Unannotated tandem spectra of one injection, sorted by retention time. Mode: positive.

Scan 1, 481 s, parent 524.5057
103.076 | 0.06
133.085 | 0.09
134.085 | 0.06
167.144 | 0.06
177.110 | 0.11
195.126 | 0.06
221.137 | 0.06
225.260 | 0.08
239.148 | 0.12
245.997 | 0.06
264.930 | 0.06
265.183 | 0.06
269.285 | 0.06
283.174 | 0.28
284.178 | 0.06
285.179 | 0.10
289.144 | 0.06
313.310 | 0.17
337.265 | 0.06
355.179 | 0.06
357.344 | 0.08
365.137 | 0.06
419.386 | 0.08
463.396 | 0.07
507.425 | 1.00
508.430 | 0.49
509.437 | 0.15
522.206 | 0.06

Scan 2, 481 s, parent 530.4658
111.117 | 0.67
124.120 | 0.64
125.101 | 0.56
157.105 | 0.56
192.970 | 0.64
206.132 | 0.69
229.149 | 0.69
267.256 | 0.53
290.153 | 0.56
307.943 | 0.56
327.283 | 0.56
337.101 | 0.50
440.177 | 0.56
441.324 | 0.58
450.380 | 0.56
476.385 | 0.64
497.388 | 1.00
498.393 | 0.42
528.395 | 0.44

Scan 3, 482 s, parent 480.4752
117.091 | 0.02
130.041 | 0.02
133.085 | 0.24
135.102 | 0.02
143.071 | 0.02
150.134 | 0.02
152.109 | 0.02
173.118 | 0.02
177.111 | 0.09
195.123 | 0.05
210.217 | 0.02
221.134 | 0.04
222.138 | 0.02
225.253 | 0.04
239.149 | 0.20
240.152 | 0.06
269.281 | 0.02
313.306 | 0.06
348.941 | 0.02
357.333 | 0.03
419.374 | 0.02
435.356 | 0.02
461.368 | 0.02
463.398 | 1.00
464.402 | 0.27
464.497 | 0.02
465.405 | 0.06
466.412 | 0.02

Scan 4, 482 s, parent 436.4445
89.062 | 0.01
107.066 | 0.02
113.128 | 0.01
117.088 | 0.01
120.091 | 0.01
127.148 | 0.02
133.085 | 0.11
141.166 | 0.02
151.094 | 0.04
177.111 | 0.06
183.215 | 0.02
195.122 | 0.39
196.127 | 0.04
197.128 | 0.02
209.235 | 0.01
216.238 | 0.01
225.257 | 0.04
227.236 | 0.02
255.266 | 0.01
269.281 | 0.02
277.214 | 0.01
313.313 | 0.05
314.312 | 0.02
357.334 | 0.03
376.349 | 0.01
419.372 | 1.00
420.377 | 0.27
421.376 | 0.10

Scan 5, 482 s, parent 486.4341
127.147 | 0.41
149.057 | 0.37
149.100 | 0.37
181.087 | 0.39
189.147 | 0.35
313.277 | 1.00
321.315 | 0.39
327.172 | 0.35
335.302 | 0.35
383.349 | 0.43
427.351 | 0.30
453.358 | 0.56
469.366 | 0.30
483.338 | 0.46
484.366 | 0.50

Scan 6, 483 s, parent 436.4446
107.070 | 0.02
111.115 | 0.01
117.095 | 0.01
133.084 | 0.15
141.160 | 0.02
151.099 | 0.03
153.130 | 0.01
155.181 | 0.04
177.113 | 0.07
178.114 | 0.02
195.123 | 0.35
196.126 | 0.04
201.169 | 0.01
225.255 | 0.01
227.268 | 0.02
263.079 | 0.01
313.309 | 0.05
314.317 | 0.02
331.332 | 0.02
343.315 | 0.01
357.337 | 0.02
369.192 | 0.02
391.337 | 0.02
392.359 | 0.01
417.370 | 0.01
419.372 | 1.00
420.376 | 0.28
421.380 | 0.05

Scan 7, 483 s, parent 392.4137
87.994 | 0.03
107.073 | 0.03
111.116 | 0.03
113.129 | 0.03
119.085 | 0.03
133.085 | 0.17
134.082 | 0.03
135.005 | 0.03
139.149 | 0.04
150.980 | 0.03
151.096 | 0.96
152.101 | 0.07
155.178 | 0.03
159.112 | 0.04
202.873 | 0.03
225.260 | 0.06
239.148 | 0.03
251.044 | 0.04
269.281 | 0.03
281.227 | 0.03
295.244 | 0.03
313.307 | 0.12
314.787 | 0.03
347.316 | 0.03
373.353 | 0.03
375.346 | 1.00
376.350 | 0.28
390.237 | 0.03

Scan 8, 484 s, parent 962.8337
95.053 | 0.20
115.110 | 0.35
130.075 | 0.20
135.079 | 0.19
147.114 | 0.18
168.088 | 0.18
173.153 | 1.00
175.133 | 0.21
219.124 | 0.20
231.195 | 0.54
232.201 | 0.22
277.088 | 0.20
289.231 | 0.20
291.217 | 0.20
337.099 | 0.18
347.285 | 0.18
354.081 | 0.23
366.143 | 0.18
407.302 | 0.21
491.345 | 0.22
596.442 | 0.13
645.770 | 0.21
945.718 | 0.23
946.706 | 0.30
958.629 | 0.14
959.581 | 0.16
959.643 | 0.27
960.633 | 0.41

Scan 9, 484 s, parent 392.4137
105.067 | 0.06
107.069 | 0.07
109.102 | 0.06
125.132 | 0.06
127.160 | 0.06
133.086 | 0.21
134.094 | 0.10
135.114 | 0.06
142.164 | 0.07
149.018 | 0.10
151.096 | 1.00
152.100 | 0.11
152.123 | 0.06
173.123 | 0.06
179.099 | 0.07
199.026 | 0.06
225.258 | 0.10
256.175 | 0.06
297.198 | 0.06
313.309 | 0.12
344.214 | 0.06
362.704 | 0.07
366.969 | 0.06
375.347 | 0.76
375.426 | 0.06
376.348 | 0.17
377.335 | 0.06
386.814 | 0.06

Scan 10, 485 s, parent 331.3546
105.033 | 0.28
106.037 | 0.07
107.070 | 0.16
127.144 | 0.05
129.985 | 0.06
149.059 | 1.00
150.064 | 0.25
156.990 | 0.06
175.007 | 0.06
181.020 | 0.05
248.006 | 0.06
290.064 | 0.07
297.284 | 0.06
313.269 | 0.05

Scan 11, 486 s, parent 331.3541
105.035 | 0.15
106.034 | 0.05
107.072 | 0.07
121.100 | 0.04
149.059 | 1.00
150.061 | 0.18
151.066 | 0.05
151.093 | 0.05
187.110 | 0.04
209.117 | 0.04
245.059 | 0.05
258.060 | 0.05
267.055 | 0.04
269.242 | 0.04

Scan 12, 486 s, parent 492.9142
115.114 | 0.47
173.152 | 0.76
175.134 | 0.23
185.134 | 0.34
214.155 | 0.45
231.197 | 0.31
233.178 | 0.29
243.175 | 0.28
267.147 | 0.19
269.718 | 0.35
270.738 | 0.18
272.195 | 0.28
301.211 | 0.28
301.236 | 0.18
307.250 | 0.20
337.108 | 0.19
347.279 | 0.24
369.268 | 0.19
447.294 | 0.21
481.867 | 0.80
482.371 | 0.42
482.873 | 0.29
484.346 | 0.74
484.848 | 1.00
485.349 | 0.22
490.386 | 0.37
491.400 | 0.42

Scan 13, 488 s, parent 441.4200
97.064 | 0.81
105.070 | 0.33
109.099 | 0.55
119.087 | 0.45
122.104 | 0.60
123.117 | 0.55
133.101 | 1.00
135.080 | 0.59
135.119 | 0.35
136.115 | 0.35
137.097 | 0.37
145.099 | 0.61
147.116 | 0.47
149.101 | 0.55
149.134 | 0.47
150.102 | 0.37
157.098 | 0.40
163.147 | 0.36
177.120 | 0.36
178.166 | 0.43
189.161 | 0.55
205.160 | 0.35
221.187 | 0.36
341.417 | 0.36
409.343 | 0.47
423.379 | 0.48
425.376 | 0.44
438.342 | 0.37

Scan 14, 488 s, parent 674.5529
108.086 | 0.10
125.104 | 0.12
145.102 | 0.12
163.075 | 0.14
165.063 | 0.12
171.102 | 0.10
213.112 | 0.24
227.125 | 0.11
231.130 | 0.11
246.134 | 0.10
290.132 | 0.11
337.103 | 0.44
365.137 | 1.00
383.206 | 0.18
384.212 | 0.16
399.194 | 0.12
401.220 | 0.43
417.241 | 0.10
449.295 | 0.11
483.358 | 0.15
484.359 | 0.12
517.347 | 0.09
609.410 | 0.09
639.449 | 0.11
640.454 | 0.13
657.452 | 0.14
672.470 | 0.18
672.523 | 0.13

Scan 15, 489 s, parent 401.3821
91.058 | 0.25
109.101 | 0.37
110.103 | 0.24
117.065 | 0.21
121.061 | 0.22
128.056 | 0.21
133.056 | 0.23
137.097 | 0.23
143.086 | 0.22
146.055 | 0.23
147.114 | 0.28
160.087 | 0.25
168.011 | 0.22
175.115 | 0.22
177.954 | 0.22
215.137 | 0.25
247.165 | 0.24
253.203 | 0.26
257.189 | 0.25
285.253 | 0.30
291.268 | 1.00
303.286 | 0.27
309.281 | 0.23
365.324 | 0.23
383.332 | 0.35
386.322 | 0.23
399.213 | 0.25
399.309 | 0.55

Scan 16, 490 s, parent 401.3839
105.069 | 0.45
107.971 | 0.62
109.064 | 0.48
111.077 | 0.50
132.047 | 0.50
133.102 | 0.55
135.116 | 0.52
136.117 | 0.67
141.973 | 0.48
145.064 | 0.45
149.134 | 0.45
159.115 | 0.50
177.130 | 1.00
191.174 | 0.55
217.160 | 0.48
245.221 | 0.45
291.270 | 0.50
302.258 | 0.48
305.127 | 0.48
335.896 | 0.79
346.250 | 0.74
359.248 | 0.48
381.349 | 0.55
382.407 | 0.45
399.254 | 0.43
399.316 | 0.71
399.357 | 0.79
399.424 | 0.48

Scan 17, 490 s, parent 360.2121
105.034 | 0.33
106.038 | 0.08
163.075 | 1.00
164.079 | 0.12
220.988 | 0.03
323.221 | 0.03

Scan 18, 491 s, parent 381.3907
95.085 | 0.55
97.064 | 0.28
103.053 | 0.41
115.053 | 0.29
117.072 | 0.33
118.076 | 0.36
119.089 | 0.32
121.104 | 0.59
128.153 | 0.35
133.097 | 0.33
141.071 | 0.36
145.100 | 0.60
147.119 | 1.00
159.117 | 0.47
165.170 | 0.28
170.109 | 0.35
175.135 | 0.31
183.120 | 0.35
187.154 | 0.32
199.153 | 0.33
200.150 | 0.32
207.211 | 0.35
213.166 | 0.60
235.235 | 0.29
261.258 | 0.51
274.276 | 0.32
287.170 | 0.31
339.314 | 0.28

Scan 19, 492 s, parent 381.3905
91.054 | 0.52
95.088 | 0.73
107.088 | 0.55
112.121 | 1.00
116.060 | 0.52
117.071 | 0.66
125.128 | 0.55
130.073 | 0.52
133.097 | 0.80
138.135 | 0.52
141.114 | 0.61
145.101 | 0.52
157.102 | 0.57
159.116 | 0.55
187.151 | 0.55
192.181 | 0.59
200.149 | 0.59
207.206 | 0.55
213.163 | 0.98
214.173 | 0.59
215.184 | 0.70
227.184 | 0.66
233.220 | 0.68
241.190 | 0.73
255.212 | 0.66
259.236 | 0.75
261.255 | 0.89
299.279 | 0.55

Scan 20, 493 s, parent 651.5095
133.099 | 0.04
170.993 | 0.05
193.116 | 0.04
225.121 | 0.04
289.222 | 0.05
305.168 | 0.04
306.145 | 0.04
337.104 | 1.00
337.203 | 0.04
338.056 | 0.04
338.109 | 0.23
339.109 | 0.04
365.116 | 0.05
381.344 | 0.05
399.233 | 0.04
452.263 | 0.05
509.379 | 0.04
648.443 | 0.03
648.481 | 0.07
649.427 | 0.03
649.950 | 0.05

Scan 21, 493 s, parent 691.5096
109.102 | 0.50
115.077 | 0.58
146.103 | 0.55
169.118 | 0.55
186.114 | 0.65
209.081 | 0.55
227.131 | 1.00
233.020 | 0.58
243.118 | 0.53
251.163 | 0.63
279.224 | 0.70
324.161 | 0.68
337.105 | 0.53
341.239 | 0.80
351.844 | 0.53
365.126 | 0.68
365.185 | 0.53
395.314 | 0.53
397.231 | 0.65
415.208 | 0.58
442.348 | 0.53
483.365 | 0.73
488.323 | 0.55
492.285 | 0.60
653.456 | 0.58
689.418 | 0.53
689.454 | 0.83
689.523 | 0.55

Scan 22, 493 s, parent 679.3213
107.969 | 0.03
185.055 | 0.03
270.283 | 0.02
275.159 | 0.02
281.144 | 0.02
303.185 | 0.02
307.953 | 0.02
337.105 | 0.45
337.162 | 0.02
338.109 | 0.15
339.124 | 0.04
340.140 | 0.02
364.262 | 0.02
365.137 | 1.00
365.311 | 0.03
366.138 | 0.27
367.141 | 0.11
406.158 | 0.02
419.335 | 0.03
442.808 | 0.03
663.298 | 0.02
675.474 | 0.02
675.985 | 0.02
676.464 | 0.02
677.361 | 0.02
677.466 | 0.04
677.578 | 0.02

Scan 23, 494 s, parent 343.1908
105.034 | 0.27
106.037 | 0.05
138.098 | 0.06
160.867 | 0.05
163.076 | 1.00
164.078 | 0.12
165.083 | 0.04
170.998 | 0.04
193.155 | 0.05
211.143 | 0.05
301.146 | 0.04
311.224 | 0.07
327.190 | 0.05
340.395 | 0.04
341.271 | 0.04
341.397 | 0.04

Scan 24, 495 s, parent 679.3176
105.031 | 0.03
121.100 | 0.03
195.116 | 0.02
217.118 | 0.03
221.080 | 0.03
226.137 | 0.03
227.127 | 0.03
309.242 | 0.03
335.216 | 0.02
336.169 | 0.03
337.105 | 0.55
338.109 | 0.14
339.102 | 0.04
365.136 | 1.00
366.138 | 0.26
367.141 | 0.06
383.131 | 0.03
406.167 | 0.03
414.314 | 0.03
513.110 | 0.02
619.413 | 0.03
641.487 | 0.03
677.456 | 0.04

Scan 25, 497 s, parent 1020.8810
115.111 | 0.40
123.042 | 0.45
173.152 | 0.80
231.051 | 0.38
231.154 | 0.35
231.191 | 1.00
283.117 | 0.38
289.231 | 0.69
301.909 | 0.36
307.238 | 0.42
338.100 | 0.35
365.295 | 0.35
366.124 | 0.35
391.206 | 0.35
407.298 | 0.36
445.825 | 0.36
449.322 | 0.36
475.149 | 0.36
479.297 | 0.36
591.453 | 0.38
607.859 | 0.38
640.471 | 0.38
661.399 | 0.38
732.502 | 0.38
770.211 | 0.40
916.092 | 0.42
991.585 | 0.35
1003.746 | 0.87

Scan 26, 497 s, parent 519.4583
115.073 | 0.07
115.110 | 0.17
117.091 | 0.11
133.083 | 0.08
173.154 | 0.49
175.127 | 0.10
193.148 | 0.09
231.195 | 0.21
243.178 | 0.10
269.717 | 0.15
270.226 | 0.11
272.199 | 0.15
273.207 | 0.06
289.238 | 0.13
298.738 | 0.20
299.751 | 0.07
327.755 | 0.09
337.278 | 0.07
449.327 | 0.08
505.337 | 0.07
510.892 | 1.00
510.991 | 0.07
511.397 | 0.70
511.902 | 0.13
513.370 | 0.40
513.867 | 0.15
514.368 | 0.08
516.818 | 0.07

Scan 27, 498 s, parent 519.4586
115.112 | 0.17
117.091 | 0.13
173.153 | 0.27
174.153 | 0.05
175.132 | 0.06
177.093 | 0.05
214.153 | 0.08
231.198 | 0.08
232.195 | 0.06
233.173 | 0.07
269.717 | 0.09
270.219 | 0.08
272.196 | 0.09
289.238 | 0.16
291.221 | 0.07
298.738 | 0.06
309.218 | 0.05
327.761 | 0.05
330.737 | 0.05
347.279 | 0.08
356.775 | 0.06
463.368 | 0.05
510.892 | 1.00
511.393 | 0.56
511.891 | 0.14
513.369 | 0.36
513.866 | 0.29
514.378 | 0.07

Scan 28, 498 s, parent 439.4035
95.049 | 0.24
95.085 | 0.74
103.053 | 0.28
107.087 | 0.24
119.087 | 0.22
121.101 | 0.38
123.082 | 0.35
123.121 | 0.44
131.084 | 0.37
135.080 | 0.47
135.119 | 0.25
137.130 | 0.37
147.112 | 0.28
149.096 | 1.00
150.100 | 0.22
151.115 | 0.31
156.089 | 0.25
159.117 | 0.23
171.115 | 0.24
173.132 | 0.23
187.107 | 0.22
187.146 | 0.51
191.149 | 0.27
199.147 | 0.31
233.176 | 0.29
282.225 | 0.26
405.342 | 0.23
421.343 | 0.41

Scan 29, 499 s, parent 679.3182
109.068 | 0.02
147.116 | 0.03
173.079 | 0.02
173.097 | 0.04
183.137 | 0.02
227.061 | 0.02
244.173 | 0.02
253.215 | 0.03
254.140 | 0.02
303.130 | 0.03
321.240 | 0.03
326.367 | 0.02
337.104 | 0.49
338.107 | 0.08
339.105 | 0.02
347.227 | 0.03
355.066 | 0.03
365.134 | 1.00
366.137 | 0.25
367.136 | 0.03
368.139 | 0.02
396.829 | 0.03
407.186 | 0.02
413.366 | 0.03
493.304 | 0.03
590.467 | 0.03
675.455 | 0.03
677.480 | 0.03

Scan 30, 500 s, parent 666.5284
117.088 | 0.40
149.130 | 0.38
167.105 | 0.42
193.111 | 0.46
211.091 | 0.40
215.073 | 0.42
231.094 | 0.40
236.991 | 0.38
247.168 | 0.42
295.183 | 0.40
306.963 | 0.48
322.107 | 0.48
325.194 | 1.00
330.207 | 0.40
353.082 | 0.40
356.048 | 0.44
359.229 | 0.54
365.148 | 0.44
372.271 | 0.44
375.207 | 0.42
401.218 | 0.40
405.303 | 0.44
407.214 | 0.40
462.288 | 0.46
599.422 | 0.60
663.487 | 0.48
664.379 | 0.46
664.485 | 0.54

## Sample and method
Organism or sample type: Homo sapiens
Acquired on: maXis
Material: skin swab
Study: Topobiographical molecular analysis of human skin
